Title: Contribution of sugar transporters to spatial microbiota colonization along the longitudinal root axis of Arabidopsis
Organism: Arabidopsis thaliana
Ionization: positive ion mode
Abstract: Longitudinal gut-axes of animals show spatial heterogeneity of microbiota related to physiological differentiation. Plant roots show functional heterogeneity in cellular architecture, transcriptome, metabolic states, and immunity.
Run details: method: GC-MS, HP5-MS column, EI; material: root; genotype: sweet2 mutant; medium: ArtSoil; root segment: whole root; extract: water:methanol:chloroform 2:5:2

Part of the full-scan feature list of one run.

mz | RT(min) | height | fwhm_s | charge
357.1 | 24.67 | 3.4e3 | 3 | 1
431.1 | 24.67 | 2.8e3 | 3 | 1
503.1 | 24.67 | 3.0e3 | 3 | -
206.1 | 24.67 | 2.0e3 | 3 | -
355.1 | 24.68 | 1.2e4 | 4 | -
429.1 | 24.68 | 8.9e3 | 3 | -
437.2 | 24.68 | 6.0e3 | 3 | 1
169.0 | 24.68 | 4.4e3 | 3 | -
271.1 | 24.68 | 4.1e3 | 3 | -
219.1 | 24.68 | 2.7e3 | 4 | -
504.1 | 24.68 | 1.9e3 | 3 | -
204.1 | 24.68 | 1.2e4 | 3 | -
129.0 | 24.68 | 5.2e3 | 4 | -
451.2 | 24.68 | 3.8e3 | 3 | 1
243.1 | 24.68 | 2.9e3 | 3 | -
218.1 | 24.68 | 5.2e3 | 4 | -
369.1 | 24.68 | 2.3e3 | 4 | -
97.0 | 24.69 | 2.5e3 | 17 | -
319.1 | 24.69 | 2.3e3 | 4 | -
156.0 | 24.76 | 2.1e3 | 32 | -
332.0 | 24.77 | 1.8e3 | 15 | -
133.9 | 24.92 | 1.8e3 | 89 | -
236.1 | 24.95 | 6.3e3 | 2 | -
237.0 | 24.95 | 2.2e3 | 3 | -
219.1 | 24.95 | 5.6e3 | 3 | 1
192.0 | 24.95 | 4.5e3 | 3 | -
179.0 | 24.95 | 5.7e3 | 3 | -
488.4 | 24.95 | 3.4e3 | 2 | 1
238.0 | 24.95 | 3.2e3 | 3 | -
97.0 | 24.96 | 2.8e3 | 76 | -
67.0 | 25.45 | 1.9e3 | 40 | -
129.0 | 25.47 | 5.0e3 | 10 | -
95.0 | 25.47 | 1.9e3 | 49 | -
130.0 | 25.47 | 1.7e3 | 14 | -
145.0 | 25.49 | 1.7e3 | 7 | -
156.0 | 25.51 | 1.9e3 | 35 | -
66.1 | 25.64 | 2.6e3 | 2 | -
355.0 | 25.84 | 9.4e3 | 4 | 1
295.1 | 25.84 | 3.3e3 | 4 | -
222.0 | 25.84 | 2.9e3 | 3 | -
221.1 | 25.84 | 1.0e4 | 4 | -
223.0 | 25.84 | 2.3e3 | 5 | -
431.0 | 25.84 | 2.2e3 | 4 | 1
67.0 | 25.84 | 2.1e3 | 14 | -
429.1 | 25.84 | 5.9e3 | 4 | 1
503.1 | 25.85 | 2.1e3 | 4 | -
369.1 | 25.85 | 1.8e3 | 3 | -
316.2 | 25.94 | 8.4e3 | 3 | -
156.0 | 25.94 | 2.0e3 | 10 | -
175.1 | 25.95 | 3.7e3 | 6 | -
316.7 | 25.96 | 2.3e3 | 1 | -
97.0 | 26.01 | 1.9e3 | 1 | -
156.0 | 26.24 | 1.7e3 | 13 | -
67.0 | 26.36 | 1.8e3 | 54 | -
96.9 | 26.53 | 2.3e3 | 49 | -
576.4 | 26.55 | 2.1e3 | 3 | 1
219.0 | 26.56 | 2.8e3 | 4 | -
183.1 | 26.69 | 1.9e3 | 4 | -
96.9 | 26.80 | 1.9e3 | 4 | -
97.0 | 26.90 | 2.0e3 | 3 | -
